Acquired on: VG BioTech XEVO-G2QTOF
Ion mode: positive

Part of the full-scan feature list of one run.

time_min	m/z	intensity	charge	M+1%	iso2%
3.50	536.135	1.1e2	-	-	-
3.51	391.046	1.6e2	-	-	-
3.51	471.159	1.3e2	-	-	-
3.53	542.675	2.1e2	-	-	-
3.53	517.136	1.4e2	-	-	-
3.54	359.178	3.2e2	-	-	-
3.54	130.048	2.2e2	-	-	-
3.54	141.963	1.4e2	-	-	-
3.54	165.091	1.1e2	-	-	-
3.55	169.976	1.7e2	-	-	-
3.56	191.145	3.1e2	-	-	-
3.56	173.133	2.9e2	-	-	-
3.56	871.227	2.6e2	-	-	-
3.56	356.115	1.5e2	-	-	-
3.56	181.055	1.4e2	-	-	-
3.56	572.183	1.4e2	-	-	-
3.56	147.115	1.2e2	-	-	-
3.57	375.144	2.0e2	-	-	-
3.57	216.123	1.8e2	-	-	-
3.57	595.159	1.4e2	-	-	-
3.57	543.173	1.3e2	-	-	-
3.60	345.129	3.8e2	-	-	-
3.60	130.965	3.7e2	-	-	-
3.60	209.155	2.4e2	-	-	-
3.60	265.107	2.1e2	-	-	-
3.60	205.084	1.3e2	-	-	-
3.60	137.063	1.1e2	-	-	-
3.61	186.957	2.7e2	-	-	-
3.61	665.237	1.5e2	-	-	-
3.63	494.087	2.6e2	1	36	-
3.63	852.276	2.0e2	-	-	-
3.63	960.206	1.9e2	-	-	-
3.63	155.107	1.3e2	-	-	-
3.63	409.129	1.3e2	-	-	-
3.64	852.310	1.3e2	-	-	-
3.64	936.217	1.2e2	-	-	-
3.65	666.224	2.9e2	-	-	-
3.65	430.097	2.2e2	-	-	-
3.65	951.235	1.6e2	-	-	-
3.65	455.117	1.4e2	-	-	-
3.66	357.097	1.8e2	-	-	-
3.66	444.098	1.3e2	-	-	-
3.67	485.598	2.9e2	2	54	-
3.67	373.065	2.4e2	-	-	-
3.67	393.068	2.2e2	-	-	-
3.67	145.025	1.3e2	-	-	-
3.67	164.040	1.3e2	-	-	-
3.67	157.051	1.1e2	-	-	-
3.67	235.184	3.9e2	-	-	-
3.67	240.160	2.0e2	-	-	-
3.67	494.579	1.5e2	-	-	-
3.67	408.643	1.3e2	-	-	-
3.67	542.675	1.2e2	-	-	-
3.68	407.079	2.2e2	-	-	-
3.68	535.613	1.8e2	-	-	-
3.68	834.292	1.2e2	-	-	-
3.68	948.244	1.1e2	-	-	-
3.70	387.202	1.4e2	-	-	-
3.70	209.156	1.2e2	-	-	-
3.70	836.292	1.1e2	-	-	-
3.71	571.181	1.7e2	-	-	-
3.71	422.105	1.6e2	-	-	-
3.74	612.156	2.9e2	-	-	-
3.76	295.100	1.3e2	-	-	-
3.77	164.072	1.6e2	-	-	-
3.78	137.096	2.7e2	-	-	-
3.78	199.987	1.1e2	-	-	-
3.80	124.111	1.5e2	-	-	-
3.81	465.113	2.3e2	-	-	-
3.81	549.170	1.7e2	-	-	-
3.81	135.116	1.6e2	-	-	-
3.82	533.257	1.6e2	-	-	-
3.82	164.045	1.6e2	-	-	-
3.83	934.270	3.7e2	-	-	-
3.83	986.314	1.6e2	-	-	-
3.83	417.157	1.2e2	-	-	-
3.84	284.131	4.0e2	-	-	-
3.84	355.107	3.8e2	1	36	-
3.84	645.187	1.7e2	-	-	-
3.87	189.127	2.7e2	-	-	-
3.87	852.288	2.1e2	-	-	-
3.87	158.003	1.9e2	-	-	-
3.87	429.171	1.4e2	-	-	-
3.87	153.121	1.1e2	-	-	-
3.88	777.245	4.1e2	-	-	-
3.88	536.141	2.6e2	-	-	-
3.88	365.132	2.2e2	-	-	-
3.88	182.987	2.1e2	-	-	-
3.88	149.930	1.4e2	-	-	-
3.89	169.975	1.5e2	-	-	-
3.89	630.193	1.1e2	-	-	-
3.90	407.072	2.4e2	-	-	-
3.90	456.182	2.1e2	-	-	-
3.90	186.953	1.7e2	-	-	-
3.90	344.087	1.7e2	-	-	-
3.92	301.033	2.0e2	-	-	-
3.92	169.979	1.7e2	-	-	-
3.92	89.507	1.1e2	-	-	-
3.92	148.063	1.0e2	-	-	-
3.92	778.277	1.0e2	-	-	-
